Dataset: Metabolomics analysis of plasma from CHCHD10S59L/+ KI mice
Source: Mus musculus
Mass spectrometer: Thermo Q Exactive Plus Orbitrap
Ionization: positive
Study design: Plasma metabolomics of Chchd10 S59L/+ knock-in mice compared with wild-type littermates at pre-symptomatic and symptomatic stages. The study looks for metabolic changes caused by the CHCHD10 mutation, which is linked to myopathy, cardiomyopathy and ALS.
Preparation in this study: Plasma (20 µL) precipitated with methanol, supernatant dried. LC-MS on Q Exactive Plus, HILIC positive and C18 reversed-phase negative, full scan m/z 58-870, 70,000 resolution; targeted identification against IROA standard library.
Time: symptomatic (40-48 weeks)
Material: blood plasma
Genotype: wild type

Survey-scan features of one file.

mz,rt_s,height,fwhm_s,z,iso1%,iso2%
379.195,138,1.0e7,9,-,-,-
200.140,139,1.4e7,8,1,10,-
181.060,141,5.9e6,10,-,-,-
224.084,141,2.8e8,10,1,14,33
207.058,141,9.9e7,10,-,-,-
375.211,141,6.8e7,5,1,21,-
125.016,141,5.0e7,10,-,-,-
209.055,141,3.1e7,10,-,-,-
179.063,141,2.0e7,10,-,-,-
127.013,142,1.4e7,10,-,-,-
206.074,142,4.4e6,10,-,-,-
208.061,142,1.3e7,10,-,-,-
227.084,142,1.2e7,10,-,-,-
283.176,142,8.4e6,6,1,14,-
210.058,142,4.3e6,10,-,-,-
126.019,142,3.7e6,10,-,-,-
244.264,142,3.4e6,6,1,16,-
118.087,142,3.0e6,4,-,-,-
377.207,142,2.6e6,5,1,26,-
300.202,143,6.1e6,6,1,12,-
416.112,144,1.3e7,5,1,20,33
242.139,144,2.7e6,9,1,13,-
245.150,144,5.0e6,3,1,12,-
203.053,145,1.1e7,12,-,-,-
198.098,149,7.6e6,9,1,8,-
145.050,149,2.9e6,9,-,-,-
180.087,150,6.2e6,9,1,7,-
85.029,150,2.9e6,9,1,6,-
162.076,151,3.3e6,13,1,8,-
289.177,152,5.8e6,5,1,17,-
180.033,152,3.5e6,7,-,-,-
427.118,153,1.2e7,6,1,19,-
240.171,153,4.0e6,13,-,-,-
144.066,155,4.1e6,9,1,7,-
342.140,156,5.4e6,5,1,12,-
241.082,157,2.8e6,3,1,12,-
254.095,157,2.2e7,11,-,-,-
256.092,157,7.1e6,11,1,15,1
414.338,158,2.7e6,6,1,31,-
255.098,158,3.2e6,11,-,-,-
